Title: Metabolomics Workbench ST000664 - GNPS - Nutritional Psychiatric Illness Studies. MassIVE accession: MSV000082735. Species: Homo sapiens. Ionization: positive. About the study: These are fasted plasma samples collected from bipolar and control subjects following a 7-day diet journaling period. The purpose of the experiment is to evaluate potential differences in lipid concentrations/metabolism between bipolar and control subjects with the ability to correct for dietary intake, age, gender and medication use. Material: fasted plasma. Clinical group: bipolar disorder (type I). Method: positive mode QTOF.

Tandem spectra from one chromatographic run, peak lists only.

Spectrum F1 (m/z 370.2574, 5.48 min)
86.1005 (3), 118.9140 (1), 118.9245 (2), 136.9343 (1), 162.9471 (18), 177.9554 (1), 180.9520 (1), 195.0361 (1), 222.0198 (5), 252.1477 (3), 262.2546 (8), 353.2619 (1), 361.2522 (25), 370.2566 (100)

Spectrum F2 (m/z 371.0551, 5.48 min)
59.0628 (51), 116.9696 (45), 129.0587 (11), 152.9850 (7), 162.9433 (18), 190.9316 (8), 195.0356 (100), 262.2558 (7), 263.2546 (16), 268.2631 (14), 268.9536 (12), 293.0180 (41), 310.9896 (21), 329.0136 (50), 353.0364 (8), 354.1896 (11), 361.7586 (25), 371.0504 (76)

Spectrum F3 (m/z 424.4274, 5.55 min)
59.0623 (100), 89.0655 (9), 133.0903 (28), 149.0225 (18), 239.1529 (54), 277.9828 (4), 407.2929 (19), 407.3383 (52)

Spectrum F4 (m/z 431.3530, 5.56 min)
116.9679 (15), 151.0739 (6), 164.1156 (6), 165.0922 (20), 166.0945 (13), 167.0707 (24), 167.0960 (10), 178.0959 (6), 179.0671 (6), 191.1098 (5), 192.1080 (5), 193.0890 (5), 195.0362 (61), 202.1368 (6), 206.1266 (5), 207.1039 (7), 237.0841 (100), 403.3534 (19)

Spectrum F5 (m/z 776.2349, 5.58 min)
221.0855 (2), 223.0641 (7), 266.9993 (6), 281.0506 (14), 297.0843 (7), 299.0646 (3), 341.0184 (15), 355.0708 (47), 359.0320 (2), 371.1021 (47), 389.1092 (2), 415.0363 (3), 429.0881 (28), 445.1178 (19), 503.1104 (12), 519.1422 (6), 741.2004 (18), 776.2289 (100)

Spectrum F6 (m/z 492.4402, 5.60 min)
59.0658 (7), 100.1148 (5), 205.1246 (2), 251.0404 (8), 251.0536 (7), 307.1120 (29), 363.1501 (11), 363.1738 (100), 411.1020 (15), 419.2344 (61), 419.2633 (6), 429.3667 (49), 429.3911 (31), 475.2849 (18), 475.3076 (95), 492.4462 (47)

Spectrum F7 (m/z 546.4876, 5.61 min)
83.0870 (10), 98.9714 (4), 100.1137 (90), 165.0946 (13), 177.1072 (10), 245.1797 (7), 247.2081 (7), 449.3086 (6), 449.3847 (22), 466.4128 (16), 473.3129 (3), 511.4372 (25), 528.3320 (10), 529.3648 (7), 529.4070 (7), 546.4808 (100)

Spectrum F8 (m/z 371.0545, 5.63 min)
59.0625 (38), 83.0598 (3), 101.0585 (2), 116.9676 (39), 129.0552 (2), 162.9466 (4), 184.8573 (7), 195.0343 (100), 232.9831 (5), 252.9545 (12), 268.2730 (13), 268.9509 (10), 268.9606 (5), 293.0056 (8), 310.9982 (23), 329.0047 (15), 329.0180 (10), 355.0828 (4)

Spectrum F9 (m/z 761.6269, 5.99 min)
184.0731 (28), 703.5750 (100), 761.6223 (18)

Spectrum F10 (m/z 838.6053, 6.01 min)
184.0739 (12), 780.5555 (100), 838.6082 (17)

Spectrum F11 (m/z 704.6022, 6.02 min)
86.0976 (1), 125.0001 (3), 184.0741 (100), 185.0767 (20), 686.5657 (4), 702.3295 (1)

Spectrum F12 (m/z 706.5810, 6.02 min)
125.0013 (1), 184.0729 (21), 185.0766 (12), 186.0795 (8), 187.0810 (1), 706.5833 (100)

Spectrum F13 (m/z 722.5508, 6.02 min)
184.0756 (5), 280.2614 (3), 502.4964 (6), 502.5179 (1), 520.5065 (13), 638.4102 (2), 682.4474 (1), 693.0037 (13), 722.5497 (100)

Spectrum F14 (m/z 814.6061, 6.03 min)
184.0744 (12), 628.5282 (1), 629.5401 (5), 754.1444 (1), 756.5530 (100), 814.6099 (18)

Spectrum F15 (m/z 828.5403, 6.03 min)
146.9799 (1), 623.5015 (1), 645.4834 (16), 769.4803 (16), 770.5701 (1), 825.8823 (1), 828.5498 (100)

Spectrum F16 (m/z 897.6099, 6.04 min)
184.0736 (19), 703.5760 (100), 897.6064 (18)

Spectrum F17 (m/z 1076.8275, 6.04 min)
542.4731 (5), 666.4807 (28), 666.5159 (1), 725.5563 (100), 726.5864 (2), 781.5681 (2)

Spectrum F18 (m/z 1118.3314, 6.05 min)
184.0737 (13), 666.4897 (33), 667.5220 (67), 668.4897 (10), 703.5661 (39), 704.5844 (29), 704.6104 (15), 725.5432 (96), 725.5862 (15), 726.5342 (8), 726.5590 (70), 727.5607 (50), 804.5521 (5), 1118.3188 (100)

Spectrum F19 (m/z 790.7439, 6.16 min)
147.1145 (1), 184.0724 (5), 368.1698 (1), 369.3509 (100), 386.3799 (2), 387.3643 (3), 404.3874 (32), 605.5415 (3), 607.4611 (7), 649.5162 (6), 730.5061 (2), 731.4643 (11), 732.5473 (5), 751.5636 (1), 752.5922 (2), 780.5842 (2)

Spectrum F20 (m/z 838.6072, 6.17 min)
184.0723 (13), 653.5492 (6), 694.4968 (1), 753.5742 (2), 753.6078 (3), 777.4910 (1), 778.5026 (5), 779.5513 (2), 780.5495 (100), 780.9213 (1), 820.6122 (2), 821.6435 (1), 838.6128 (24)

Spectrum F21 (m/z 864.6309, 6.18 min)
184.0740 (10), 522.5204 (1), 540.5361 (3), 596.4832 (1), 779.5159 (2), 779.5515 (1), 804.5078 (10), 806.5657 (100), 833.5004 (1)

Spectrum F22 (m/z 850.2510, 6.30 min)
223.0640 (3), 266.9998 (4), 281.0527 (8), 297.0825 (4), 341.0223 (10), 355.0703 (40), 371.1018 (29), 415.0397 (2), 429.0892 (14), 445.1192 (17), 503.1090 (7), 519.1380 (2), 577.1266 (2), 790.4926 (4), 815.2178 (12), 819.0306 (2), 828.5590 (4), 850.2531 (100)

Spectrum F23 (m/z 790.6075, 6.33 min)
184.0733 (20), 649.5156 (2), 732.5534 (100), 790.5963 (23)

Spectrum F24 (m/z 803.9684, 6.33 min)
146.9853 (2), 184.0732 (53), 185.0750 (5), 621.4878 (26), 732.5374 (2), 745.4819 (22), 745.5516 (7), 745.5824 (1), 780.0145 (1), 782.5684 (90), 783.5738 (100), 784.5501 (3), 784.5770 (20), 802.0002 (2)

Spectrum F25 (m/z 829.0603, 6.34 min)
146.9799 (3), 184.0726 (6), 478.3343 (3), 513.2281 (5), 623.4984 (12), 645.4890 (100), 646.4777 (29), 769.4813 (70), 769.5219 (7), 770.4857 (23), 770.5721 (19), 770.6141 (3), 783.5793 (8), 806.5671 (2), 807.5823 (7), 825.8685 (4), 829.0656 (3)

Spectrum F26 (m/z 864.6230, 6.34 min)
184.0735 (11), 806.5684 (100), 864.6214 (17)

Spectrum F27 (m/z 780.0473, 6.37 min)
125.0008 (1), 184.0733 (55), 185.0779 (6), 575.5110 (1), 579.5333 (2), 597.4808 (4), 721.4824 (5), 754.5450 (1), 758.5657 (78), 759.5748 (100), 760.5753 (47)

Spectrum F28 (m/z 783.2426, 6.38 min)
86.0980 (2), 125.0002 (5), 184.0736 (100), 185.0767 (17), 496.3403 (1), 780.0654 (2), 781.0526 (5)

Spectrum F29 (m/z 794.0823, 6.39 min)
146.9845 (2), 184.0737 (38), 185.0757 (3), 621.4888 (20), 622.4836 (9), 622.5065 (3), 745.4774 (22), 746.4793 (17), 758.5536 (2), 759.5733 (3), 780.5521 (3), 781.5396 (2), 781.5695 (2), 782.5695 (100), 783.5711 (84), 784.5806 (3), 785.5571 (2), 786.5747 (3)

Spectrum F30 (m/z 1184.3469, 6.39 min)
184.0731 (4), 621.4879 (5), 722.4843 (1), 745.4791 (10), 746.4756 (2), 758.5709 (3), 780.5499 (19), 780.5986 (1), 781.5554 (9), 782.5696 (53), 783.5575 (4), 804.5478 (100), 804.6261 (1), 805.5538 (27), 806.5516 (6), 806.5873 (3), 828.5559 (5), 1184.3378 (57)

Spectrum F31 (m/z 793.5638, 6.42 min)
184.0735 (35), 526.3304 (3), 599.4999 (3), 621.4861 (21), 652.5319 (3), 745.4768 (17), 746.4819 (5), 758.5754 (10), 759.5704 (6), 760.5740 (4), 780.5518 (14), 781.5504 (13), 782.5688 (100), 783.5679 (9), 784.5676 (8), 785.5801 (6), 785.6067 (3), 786.5820 (4)

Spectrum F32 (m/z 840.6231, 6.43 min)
184.0741 (12), 782.5688 (100), 840.6216 (15)

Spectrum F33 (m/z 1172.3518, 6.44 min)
184.0740 (8), 597.4808 (4), 621.4827 (8), 721.4763 (7), 722.4801 (3), 745.4662 (3), 745.4995 (4), 758.5720 (35), 759.5729 (4), 780.5517 (76), 781.5583 (37), 782.5676 (62), 783.5756 (4), 804.5505 (100), 805.5579 (22), 806.5645 (7), 828.5446 (6), 1172.3402 (88)

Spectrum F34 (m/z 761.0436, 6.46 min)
86.0975 (2), 125.0001 (4), 184.0735 (100), 185.0764 (29), 186.0777 (13), 758.5661 (2)

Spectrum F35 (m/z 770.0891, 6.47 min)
146.9818 (3), 184.0733 (35), 185.0772 (3), 465.2256 (1), 502.3279 (1), 575.5081 (4), 576.5112 (3), 580.5386 (5), 597.4870 (14), 598.4874 (9), 599.5024 (2), 721.4771 (18), 722.4764 (14), 758.5695 (100), 759.5724 (86), 760.5894 (3), 761.5859 (1), 762.5822 (1)

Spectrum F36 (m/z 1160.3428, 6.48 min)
184.0744 (6), 597.4935 (3), 598.4952 (1), 721.4836 (8), 722.4760 (3), 745.4726 (2), 758.5668 (44), 759.5745 (3), 772.5807 (1), 780.5474 (100), 781.5555 (27), 782.5672 (30), 783.5558 (1), 783.5834 (1), 804.5509 (36), 805.5581 (2), 1160.3385 (55)

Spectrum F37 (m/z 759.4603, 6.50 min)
86.0985 (3), 125.0011 (6), 184.0742 (100), 185.0774 (39), 496.3410 (2), 497.3457 (2), 576.5079 (2), 757.1355 (11)

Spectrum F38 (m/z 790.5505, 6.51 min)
184.0737 (8), 339.2908 (1), 478.3314 (1), 502.3338 (1), 527.3338 (1), 605.5497 (18), 649.5194 (52), 661.9128 (1), 730.2183 (1), 732.5565 (17), 758.5806 (1), 782.5695 (5), 790.5493 (100)

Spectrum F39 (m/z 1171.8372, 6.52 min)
597.4804 (4), 598.4962 (2), 621.4949 (3), 721.4756 (7), 722.4873 (2), 745.4757 (4), 746.4709 (2), 758.5681 (6), 759.5605 (2), 759.5817 (2), 780.5508 (78), 781.5540 (37), 782.5732 (5), 783.5704 (4), 804.5506 (43), 805.5491 (19), 977.6138 (3), 1171.8362 (100)

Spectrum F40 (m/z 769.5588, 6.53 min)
146.9810 (1), 184.0734 (24), 575.5035 (5), 580.5350 (7), 597.4860 (13), 626.5288 (3), 627.5210 (2), 628.5268 (10), 710.5019 (1), 721.4731 (15), 758.5676 (100), 759.5546 (1), 759.5865 (2), 760.5804 (3), 761.5714 (2), 762.5771 (2), 769.5538 (35)

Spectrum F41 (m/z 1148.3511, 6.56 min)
184.0726 (8), 502.3260 (1), 597.4802 (6), 721.4781 (7), 746.5808 (7), 756.1668 (2), 758.5679 (84), 759.5748 (9), 760.5831 (2), 780.5530 (100), 781.5471 (8), 782.5482 (3), 784.5508 (1), 784.5797 (3), 804.5394 (3), 806.5528 (2), 808.5908 (2), 1148.3409 (47)

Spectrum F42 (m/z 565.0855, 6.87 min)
116.9682 (2), 195.0366 (23), 252.9633 (1), 268.9515 (5), 311.0020 (2), 329.0119 (10), 353.0495 (2), 371.0535 (100), 565.0893 (11)

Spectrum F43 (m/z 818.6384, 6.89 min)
184.0741 (13), 760.5844 (100), 818.6359 (17)

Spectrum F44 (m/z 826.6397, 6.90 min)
184.0736 (13), 760.5887 (1), 766.5840 (1), 768.5883 (100), 826.6433 (15)

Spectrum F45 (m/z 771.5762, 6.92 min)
146.9812 (2), 184.0733 (25), 185.0778 (2), 577.5189 (4), 599.5003 (10), 713.4852 (1), 723.4922 (15), 724.4911 (1), 759.5778 (2), 760.5854 (100), 761.5929 (4), 762.6015 (1), 763.6002 (2)

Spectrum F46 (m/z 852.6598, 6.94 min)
184.0737 (12), 794.6060 (100), 852.6612 (14)

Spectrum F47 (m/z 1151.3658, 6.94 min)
184.0736 (6), 599.5026 (3), 723.4987 (7), 733.6075 (1), 757.6157 (1), 758.5526 (1), 758.5782 (2), 760.5870 (94), 761.5845 (10), 780.5573 (2), 781.5604 (3), 782.5678 (100), 783.5748 (12), 784.5869 (1), 794.5765 (1), 1151.3688 (47)

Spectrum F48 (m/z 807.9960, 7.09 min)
146.9829 (1), 184.0742 (56), 185.0788 (5), 603.5378 (3), 625.5150 (12), 649.5259 (2), 650.5153 (1), 723.4903 (1), 748.5682 (1), 749.5102 (15), 749.5918 (2), 782.5675 (6), 783.5711 (5), 786.5975 (87), 787.6031 (100), 788.6086 (27)

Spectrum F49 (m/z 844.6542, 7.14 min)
184.0747 (11), 786.6010 (100), 844.6548 (14)

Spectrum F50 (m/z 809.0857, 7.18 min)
146.9817 (15), 184.0740 (20), 465.2429 (3), 603.5347 (27), 604.5383 (6), 625.5173 (95), 626.5195 (23), 749.5091 (100), 750.5112 (37), 786.5979 (9), 787.6009 (4), 788.6026 (5), 805.9998 (5), 809.0825 (29)

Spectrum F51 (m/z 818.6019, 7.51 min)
184.0730 (7), 253.0865 (1), 613.5534 (1), 635.5352 (4), 758.5109 (2), 759.5291 (21), 760.5831 (39), 818.6003 (100)

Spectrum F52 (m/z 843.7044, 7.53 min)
184.0737 (18), 783.6307 (4), 784.5827 (2), 785.6513 (100)

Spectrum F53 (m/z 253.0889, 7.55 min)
59.0629 (47), 88.9381 (2), 114.9521 (2), 116.9684 (65), 134.9787 (6), 152.9892 (3), 195.0365 (100), 253.0896 (11)

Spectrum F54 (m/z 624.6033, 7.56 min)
59.0628 (18), 179.1413 (2), 195.0321 (1), 237.0807 (2), 264.2716 (2), 431.1299 (3), 548.5629 (3), 571.6284 (3), 589.5117 (2), 624.6005 (100)

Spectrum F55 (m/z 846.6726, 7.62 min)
184.0727 (11), 788.6124 (100)

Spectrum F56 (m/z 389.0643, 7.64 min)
116.9682 (26), 134.9790 (4), 152.9894 (2), 195.0364 (100), 329.0061 (1), 371.0547 (19), 389.0652 (7)

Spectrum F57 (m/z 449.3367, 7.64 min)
59.0627 (100), 59.0872 (1), 116.9687 (9), 162.9483 (3), 195.0385 (27), 196.0377 (6), 197.0420 (9), 253.0927 (4), 254.0990 (4), 255.0035 (10), 255.0983 (12), 272.9716 (10), 346.9308 (6), 405.0165 (5), 419.3073 (32), 449.3358 (91)

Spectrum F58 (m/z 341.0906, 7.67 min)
91.0563 (32), 95.0852 (16), 152.0628 (34), 165.0682 (29), 167.0869 (11), 171.0529 (7), 183.0875 (45), 215.0267 (16), 228.1016 (59), 229.0415 (25), 247.0531 (61), 259.0686 (98), 265.0704 (100)

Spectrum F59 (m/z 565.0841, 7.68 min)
116.9696 (4), 161.0309 (2), 192.8974 (1), 195.0364 (32), 252.9610 (1), 268.9484 (2), 268.9594 (2), 286.9597 (1), 310.9931 (4), 329.0086 (12), 353.0430 (4), 369.8744 (1), 369.8820 (1), 371.0539 (100), 565.0867 (9)

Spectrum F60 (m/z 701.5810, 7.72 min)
59.0625 (23), 184.0708 (2), 439.1926 (4), 495.2692 (11), 551.3105 (9), 551.3466 (2), 603.5093 (14), 607.3918 (1), 607.4214 (2), 616.4955 (11), 616.5175 (6), 663.4846 (2), 701.5788 (100)
